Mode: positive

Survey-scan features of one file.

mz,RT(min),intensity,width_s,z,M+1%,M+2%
616.554,16.89,1.4e2,8,-,-,-
476.400,16.89,9.0e1,3,-,-,-
501.392,16.89,8.0e1,13,-,-,-
651.522,16.89,5.7e1,4,-,-,-
421.339,16.89,5.4e1,7,-,-,-
711.582,16.89,5.2e1,3,-,-,-
395.323,16.89,4.6e1,6,-,-,-
557.085,16.89,3.7e1,2,-,-,-
630.443,16.89,3.7e1,2,-,-,-
613.170,16.89,3.1e1,3,-,-,-
584.482,16.90,1.2e2,9,-,-,-
512.398,16.90,1.2e2,8,-,-,-
392.283,16.90,9.8e1,4,-,-,-
502.419,16.90,7.7e1,7,-,-,-
102.086,16.90,6.0e1,5,-,-,-
693.658,16.90,4.3e1,3,-,-,-
575.504,16.90,1.1e2,7,-,-,-
638.520,16.90,6.5e1,6,-,-,-
637.624,16.90,5.9e1,4,-,-,-
610.602,16.91,1.2e2,5,-,-,-
561.486,16.91,1.1e2,4,-,-,-
530.438,16.91,1.1e2,8,-,-,-
596.480,16.91,1.1e2,4,-,-,-
682.601,16.91,8.9e1,8,-,-,-
394.331,16.91,7.4e1,9,-,-,-
369.309,16.91,5.4e1,16,-,-,-
625.609,16.91,5.4e1,4,-,-,-
575.403,16.91,5.2e1,3,-,-,-
707.452,16.91,4.1e1,4,-,-,-
535.478,16.92,1.2e2,3,-,-,-
505.419,16.92,1.2e2,6,-,-,-
545.444,16.92,1.1e2,7,-,-,-
527.410,16.92,1.0e2,6,-,-,-
631.567,16.92,9.9e1,9,-,-,-
463.386,16.92,9.9e1,8,-,-,-
641.528,16.92,8.8e1,5,-,-,-
498.489,16.92,7.7e1,3,-,-,-
474.381,16.92,6.6e1,12,-,-,-
583.452,16.92,6.3e1,4,-,-,-
788.573,16.92,6.1e1,14,-,-,-
405.304,16.92,5.9e1,5,-,-,-
570.573,16.92,5.2e1,8,-,-,-
732.700,16.92,3.9e1,3,-,-,-
712.605,16.93,1.0e2,6,1,63,-
366.311,16.93,9.6e1,11,-,-,-
502.411,16.93,7.4e1,3,-,-,-
422.353,16.93,6.9e1,16,-,-,-
702.658,16.93,6.4e1,9,-,-,-
382.323,16.93,5.5e1,7,-,-,-
291.247,16.93,5.1e1,4,-,-,-
556.566,16.93,5.1e1,11,-,-,-
368.298,16.93,5.0e1,4,-,-,-
612.621,16.93,3.9e1,8,-,-,-
662.625,16.94,1.3e2,10,-,-,-
589.514,16.94,1.2e2,4,-,-,-
509.459,16.94,1.1e2,3,-,-,-
674.620,16.94,1.1e2,6,-,-,-
397.328,16.94,5.8e1,7,-,-,-
442.413,16.94,4.1e1,4,-,-,-
664.637,16.95,1.1e2,11,-,-,-
789.439,16.95,1.1e2,3,-,-,-
488.396,16.95,8.2e1,9,-,-,-
598.596,16.95,4.3e1,3,-,-,-
512.497,16.96,1.3e2,15,-,-,-
492.429,16.96,1.2e2,4,-,-,-
624.603,16.96,1.2e2,5,-,-,-
703.384,16.96,1.1e2,3,-,-,-
635.600,16.96,9.5e1,7,-,-,-
647.595,16.96,9.3e1,5,-,-,-
786.434,16.96,8.0e1,3,-,-,-
488.388,16.96,8.0e1,5,-,-,-
408.347,16.96,7.4e1,8,-,-,-
761.195,16.96,5.3e1,6,-,-,-
659.612,16.96,4.9e1,4,-,-,-
758.191,16.96,1.3e2,9,-,-,-
808.519,16.96,1.0e2,3,-,-,-
639.525,16.96,8.5e1,5,-,-,-
800.453,16.96,7.9e1,3,-,-,-
710.619,16.96,6.5e1,3,-,-,-
644.456,16.96,6.4e1,7,-,-,-
621.576,16.97,1.3e2,7,-,-,-
704.672,16.97,6.8e1,7,-,-,-
805.424,16.97,6.4e1,3,-,-,-
527.520,16.97,4.8e1,9,-,-,-
730.693,16.97,4.2e1,6,-,-,-
603.532,16.98,1.3e2,6,-,-,-
517.416,16.98,1.1e2,4,-,-,-
481.430,16.98,9.1e1,7,-,-,-
501.381,16.98,8.4e1,3,-,-,-
568.453,16.99,1.0e2,7,-,-,-
704.193,16.99,1.0e2,4,-,-,-
559.475,16.99,8.9e1,4,-,-,-
581.465,16.99,6.1e1,6,-,-,-
409.348,16.99,4.4e1,9,-,-,-
478.421,17.00,1.2e2,4,-,-,-
407.323,17.00,6.9e1,9,-,-,-
693.626,17.00,6.7e1,4,-,-,-
417.306,17.00,6.7e1,8,-,-,-
745.570,17.00,6.0e1,5,-,-,-
535.470,17.01,1.3e2,5,-,-,-
